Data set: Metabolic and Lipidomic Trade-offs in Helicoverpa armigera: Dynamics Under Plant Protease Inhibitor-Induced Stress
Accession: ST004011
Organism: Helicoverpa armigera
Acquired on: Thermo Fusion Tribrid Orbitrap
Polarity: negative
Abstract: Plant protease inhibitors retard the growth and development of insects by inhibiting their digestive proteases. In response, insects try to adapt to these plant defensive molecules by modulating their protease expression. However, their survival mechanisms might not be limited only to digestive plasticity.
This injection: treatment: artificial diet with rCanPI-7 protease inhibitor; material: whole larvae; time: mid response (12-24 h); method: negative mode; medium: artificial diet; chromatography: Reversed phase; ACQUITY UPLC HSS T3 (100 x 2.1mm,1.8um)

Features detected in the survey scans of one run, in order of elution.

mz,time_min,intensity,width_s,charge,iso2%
817.572,10.84,1.7e4,7,-,-
756.563,10.84,1.2e4,9,-,-
622.507,10.84,1.1e4,21,-,-
635.502,10.84,1.1e4,11,-,-
734.537,10.84,1.0e4,7,-,-
770.536,10.87,5.6e4,16,1,-
918.473,10.87,4.6e4,7,-,-
760.516,10.87,4.5e4,21,1,-
887.568,10.87,3.7e4,20,-,-
665.550,10.87,3.6e4,18,-,-
615.477,10.87,3.6e4,9,1,30
842.557,10.87,2.7e4,18,-,-
854.520,10.87,2.5e4,14,-,-
611.447,10.87,2.2e4,7,1,-
613.481,10.87,1.7e4,14,-,-
714.560,10.90,6.5e4,14,1,-
772.469,10.90,5.6e4,7,1,-
605.517,10.90,5.1e4,18,1,-
691.565,10.90,4.8e4,14,1,-
714.581,10.90,3.2e4,7,-,-
844.465,10.90,1.8e4,11,-,-
473.284,10.90,1.8e4,21,-,-
840.455,10.90,1.1e4,11,-,-
567.502,10.90,9.7e3,20,-,-
784.552,10.93,7.1e4,14,1,-
750.528,10.93,5.2e4,16,1,-
774.574,10.93,3.2e4,12,1,-
798.471,10.93,3.0e4,12,-,-
720.219,10.93,2.6e4,11,-,-
777.504,10.93,2.0e4,11,-,-
621.306,10.93,1.4e4,11,-,-
699.520,10.93,1.2e4,11,-,-
734.582,10.96,2.6e4,11,-,-
564.473,10.96,1.0e4,16,-,-
740.478,10.99,9.1e4,14,1,-
944.488,10.99,2.1e4,7,-,-
844.533,11.02,5.7e4,9,1,-
824.487,11.02,4.7e4,11,1,-
812.546,11.02,4.7e4,25,1,-
788.581,11.02,4.6e4,12,-,-
737.541,11.02,4.5e4,14,-,-
857.565,11.02,3.4e4,14,1,-
840.578,11.02,3.4e4,14,1,-
875.568,11.02,3.2e4,12,1,-
606.511,11.02,2.6e4,28,-,-
883.540,11.02,2.6e4,11,1,-
741.465,11.02,2.5e4,14,-,-
854.562,11.02,2.0e4,16,-,-
870.486,11.02,1.9e4,14,-,-
781.554,11.02,1.2e4,11,-,-
719.523,11.02,1.2e4,9,-,-
582.511,11.02,1.1e4,32,-,-
684.500,11.02,1.0e4,9,-,-
714.604,11.02,9.5e3,11,-,-
892.474,11.02,9.4e3,11,-,-
801.571,11.05,3.4e4,9,-,-
750.546,11.08,3.5e4,14,-,-
200.890,11.08,2.9e4,16,-,-
809.340,11.08,1.9e4,9,-,-
200.767,11.11,1.9e4,16,-,-
795.858,11.11,1.0e4,25,-,-
702.510,11.14,7.8e4,18,1,-
200.641,11.14,5.8e4,18,2,-
397.370,11.14,4.7e4,27,1,-
203.855,11.14,4.0e4,5,-,-
830.532,11.14,3.4e4,21,-,-
200.644,11.14,3.1e4,18,-,-
838.555,11.14,1.7e4,9,-,-
828.479,11.14,1.7e4,12,-,-
932.521,11.14,1.6e4,12,-,-
200.893,11.14,1.3e4,16,-,-
612.514,11.14,1.1e4,12,-,-
603.465,11.14,9.8e3,18,-,-
639.432,11.17,8.3e4,16,1,8
552.502,11.17,2.5e4,12,-,-
828.496,11.19,2.6e4,28,-,-
203.977,11.19,2.0e4,16,-,-
203.983,11.19,1.9e4,18,-,-
207.145,11.22,7.0e4,21,2,-
740.565,11.22,6.5e4,14,-,-
1181.707,11.22,4.4e4,28,1,-
673.484,11.22,4.3e4,23,1,-
207.148,11.22,3.4e4,21,2,-
207.394,11.22,3.3e4,23,-,-
799.561,11.22,2.8e4,14,-,-
675.536,11.22,2.1e4,16,-,-
861.525,11.22,2.0e4,16,-,-
710.515,11.22,1.9e4,18,-,-
713.516,11.22,1.9e4,16,-,-
207.397,11.22,1.7e4,23,-,-
963.630,11.22,1.6e4,12,-,-
704.518,11.22,1.4e4,9,-,-
835.714,11.22,1.2e4,21,-,-
467.448,11.22,9.7e3,7,-,-
770.581,11.25,6.5e4,16,1,-
717.579,11.25,2.8e4,16,1,-
829.505,11.25,2.4e4,18,-,-
716.546,11.25,1.1e4,7,-,-
829.638,11.28,3.9e4,16,-,-
623.491,11.28,3.6e4,25,-,-
821.552,11.28,3.4e4,20,-,-
207.271,11.28,3.0e4,20,-,-
603.501,11.28,1.8e4,20,1,-
758.583,11.28,1.3e4,18,-,-
847.572,11.28,1.2e4,21,-,-
942.559,11.28,9.7e3,18,-,-
750.588,11.31,9.9e4,18,1,-
828.523,11.31,8.1e4,21,1,-
852.579,11.31,5.5e4,16,1,-
873.557,11.31,2.6e4,25,-,-
896.514,11.31,1.3e4,12,-,-
753.517,11.31,1.2e4,18,-,-
889.585,11.34,2.5e4,23,1,-
828.693,11.34,1.1e4,16,-,-
931.554,11.34,1.1e4,21,-,-
958.537,11.34,1.0e4,25,1,-
800.594,11.37,8.7e4,12,1,-
796.516,11.37,6.6e4,16,1,-
845.568,11.37,4.2e4,27,1,-
1032.541,11.37,4.2e4,12,1,-
775.550,11.37,3.6e4,18,-,-
764.547,11.37,2.7e4,16,-,-
860.522,11.37,2.5e4,18,-,-
912.540,11.37,2.4e4,25,-,-
850.487,11.37,2.3e4,14,1,-
856.577,11.37,1.4e4,21,-,-
491.360,11.37,1.3e4,130,-,-
1006.525,11.37,1.3e4,16,-,-
766.505,11.37,1.3e4,14,-,-
822.557,11.37,1.2e4,21,-,-
625.508,11.37,1.1e4,14,-,-
724.493,11.37,9.8e3,9,-,-
1025.255,11.37,9.7e3,7,-,-
570.512,11.40,9.6e4,12,1,9
581.517,11.40,6.6e4,18,-,-
699.499,11.40,5.1e4,21,1,-
675.547,11.40,4.4e4,14,1,-
886.538,11.40,4.3e4,14,1,45
874.582,11.40,4.3e4,12,1,-
922.581,11.40,3.9e4,14,1,-
395.390,11.40,1.6e4,14,-,-
700.532,11.43,6.6e4,12,-,-
858.548,11.43,3.7e4,14,1,-
690.510,11.43,3.7e4,9,1,102
810.566,11.43,2.1e4,7,-,-
844.569,11.43,2.0e4,11,-,-
779.596,11.43,1.8e4,23,-,-
799.600,11.43,1.2e4,27,-,-
816.520,11.43,1.2e4,9,-,-
944.488,11.43,1.0e4,7,-,-
929.540,11.43,9.6e3,16,-,-
852.500,11.46,8.9e4,16,1,-
705.557,11.46,3.4e4,16,1,-
774.483,11.46,2.0e4,11,-,-
927.567,11.46,1.5e4,9,-,-
822.531,11.46,1.4e4,21,-,-
1157.708,11.46,1.0e4,16,-,-
859.581,11.49,9.4e4,12,1,-
789.552,11.49,4.8e4,27,-,-
860.505,11.49,3.2e4,12,1,-
566.517,11.49,2.3e4,9,-,-
840.581,11.49,2.1e4,9,-,-
781.567,11.49,1.6e4,36,-,-
659.439,11.49,1.6e4,16,-,-
700.552,11.49,1.3e4,14,-,-
755.531,11.52,1.0e5,16,1,13
790.606,11.52,9.9e4,18,-,-
536.506,11.52,2.9e4,14,-,-
871.581,11.52,2.0e4,18,1,-
412.389,11.52,1.7e4,20,-,-
819.537,11.52,1.3e4,12,-,-
731.566,11.52,1.2e4,20,-,-
596.518,11.52,1.1e4,11,-,-
776.592,11.55,8.2e4,14,-,-
473.283,11.55,1.9e4,16,-,-
765.551,11.55,1.3e4,32,-,-
269.140,11.55,1.2e4,23,-,-
699.548,11.58,2.2e4,16,-,-
774.544,11.58,1.4e4,23,-,-
736.573,11.61,5.6e4,5,-,-
595.516,11.61,5.3e4,20,-,-
578.517,11.61,4.7e4,20,1,-
748.589,11.61,4.7e4,9,1,-
718.560,11.61,2.8e4,14,-,-
737.558,11.61,2.5e4,7,-,-
815.565,11.61,2.4e4,18,-,-
838.552,11.61,2.0e4,14,-,-
844.578,11.61,2.0e4,9,-,-
650.501,11.61,1.9e4,16,-,-
644.549,11.61,1.8e4,20,-,-
310.175,11.61,1.2e4,18,-,-
312.974,11.61,1.1e4,20,-,-
729.558,11.64,9.7e4,14,-,-
533.459,11.64,9.4e4,11,1,-
605.480,11.64,5.4e4,14,1,-
411.385,11.64,5.2e4,18,-,-
826.505,11.64,2.9e4,16,-,-
661.507,11.64,2.5e4,11,1,-
595.452,11.64,2.0e4,11,-,-
602.494,11.67,4.3e4,9,-,-
